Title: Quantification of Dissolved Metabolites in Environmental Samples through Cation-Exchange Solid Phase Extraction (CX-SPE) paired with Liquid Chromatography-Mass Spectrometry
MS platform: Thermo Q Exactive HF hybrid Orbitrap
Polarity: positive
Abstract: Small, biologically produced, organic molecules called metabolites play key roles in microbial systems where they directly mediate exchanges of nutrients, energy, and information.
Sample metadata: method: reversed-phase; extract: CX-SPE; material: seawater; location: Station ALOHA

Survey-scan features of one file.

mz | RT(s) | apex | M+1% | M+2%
238.977 | 39 | 2.7e5 | - | -
298.809 | 39 | 2.2e5 | - | -
141.955 | 39 | 2.1e5 | - | -
298.886 | 39 | 1.9e5 | - | -
354.770 | 39 | 1.9e5 | - | -
240.850 | 39 | 1.9e5 | - | -
340.793 | 39 | 1.6e5 | - | -
115.958 | 39 | 1.4e5 | - | -
338.796 | 39 | 1.4e5 | - | -
254.827 | 39 | 1.2e5 | - | -
158.981 | 39 | 1.2e5 | - | -
356.844 | 39 | 1.0e5 | - | -
296.935 | 39 | 9.6e4 | - | -
199.913 | 39 | 9.4e4 | - | -
238.862 | 39 | 8.2e4 | - | -
272.871 | 39 | 4.9e5 | - | -
180.904 | 39 | 3.4e5 | - | -
216.910 | 39 | 2.2e5 | - | -
173.916 | 39 | 2.1e5 | - | -
254.950 | 39 | 1.8e5 | - | -
356.767 | 39 | 1.8e5 | - | -
250.804 | 39 | 1.7e5 | - | -
233.872 | 39 | 1.6e5 | - | -
190.848 | 39 | 1.6e5 | - | -
231.875 | 39 | 1.6e5 | - | -
232.884 | 39 | 1.5e5 | - | -
192.845 | 39 | 1.5e5 | - | -
175.913 | 39 | 1.4e5 | - | -
290.919 | 39 | 1.4e5 | - | -
308.763 | 39 | 1.4e5 | - | -
414.726 | 39 | 1.4e5 | - | -
214.943 | 39 | 1.3e5 | - | -
248.807 | 39 | 1.3e5 | - | -
266.778 | 39 | 1.2e5 | - | -
314.860 | 39 | 1.2e5 | - | -
326.734 | 39 | 1.1e5 | - | -
306.893 | 39 | 1.1e5 | - | -
291.831 | 39 | 1.1e5 | - | -
412.729 | 39 | 1.1e5 | - | -
158.922 | 39 | 1.0e5 | - | -
264.781 | 39 | 9.7e4 | - | -
252.801 | 39 | 9.7e4 | - | -
216.940 | 39 | 9.7e4 | - | -
222.889 | 39 | 9.4e4 | - | -
196.878 | 39 | 9.2e4 | - | -
275.991 | 39 | 9.0e4 | - | -
372.818 | 39 | 8.9e4 | - | -
312.909 | 39 | 8.8e4 | - | -
306.766 | 39 | 8.8e4 | - | -
472.685 | 39 | 8.3e4 | - | -
384.692 | 39 | 7.9e4 | - | -
230.887 | 39 | 4.5e5 | - | -
288.845 | 39 | 4.2e5 | - | -
274.868 | 39 | 3.4e5 | - | -
290.843 | 39 | 3.4e5 | - | -
348.801 | 39 | 2.8e5 | - | -
346.804 | 39 | 2.8e5 | - | -
330.830 | 39 | 2.4e5 | - | -
332.827 | 39 | 2.0e5 | - | -
188.902 | 39 | 1.7e5 | - | -
406.760 | 39 | 1.7e5 | - | -
364.775 | 39 | 1.5e5 | - | -
324.736 | 39 | 1.4e5 | - | -
404.763 | 39 | 1.3e5 | - | -
126.944 | 39 | 1.2e5 | - | -
183.945 | 39 | 1.2e5 | - | -
382.695 | 39 | 1.1e5 | - | -
408.757 | 39 | 1.1e5 | - | -
350.798 | 39 | 1.1e5 | - | -
142.918 | 39 | 1.0e5 | - | -
186.965 | 39 | 9.0e4 | - | -
241.971 | 39 | 9.0e4 | - | -
148.926 | 39 | 9.0e4 | - | -
758.774 | 39 | 9.0e4 | - | -
334.824 | 39 | 8.5e4 | - | -
756.776 | 39 | 7.9e4 | - | -
106.050 | 40 | 5.0e5 | - | -
184.949 | 40 | 4.1e5 | - | -
154.880 | 40 | 2.6e5 | - | -
98.920 | 40 | 2.0e5 | - | -
172.851 | 40 | 1.3e5 | - | -
213.976 | 40 | 1.2e5 | - | -
304.819 | 40 | 1.2e5 | - | -
246.861 | 40 | 1.2e5 | - | -
390.786 | 40 | 1.1e5 | - | -
422.734 | 40 | 1.0e5 | - | -
197.981 | 40 | 9.8e4 | - | -
100.917 | 40 | 8.8e4 | - | -
761.732 | 40 | 8.3e4 | - | -
768.685 | 40 | 8.3e4 | - | -
480.693 | 40 | 8.2e4 | - | -
212.839 | 40 | 5.1e5 | - | -
286.772 | 40 | 4.9e5 | - | -
388.712 | 40 | 4.3e5 | - | -
332.750 | 40 | 4.2e5 | - | -
199.939 | 40 | 4.1e5 | - | -
258.818 | 40 | 4.1e5 | - | -
314.779 | 40 | 3.9e5 | - | -
404.686 | 40 | 3.6e5 | - | -
346.727 | 40 | 3.5e5 | - | -
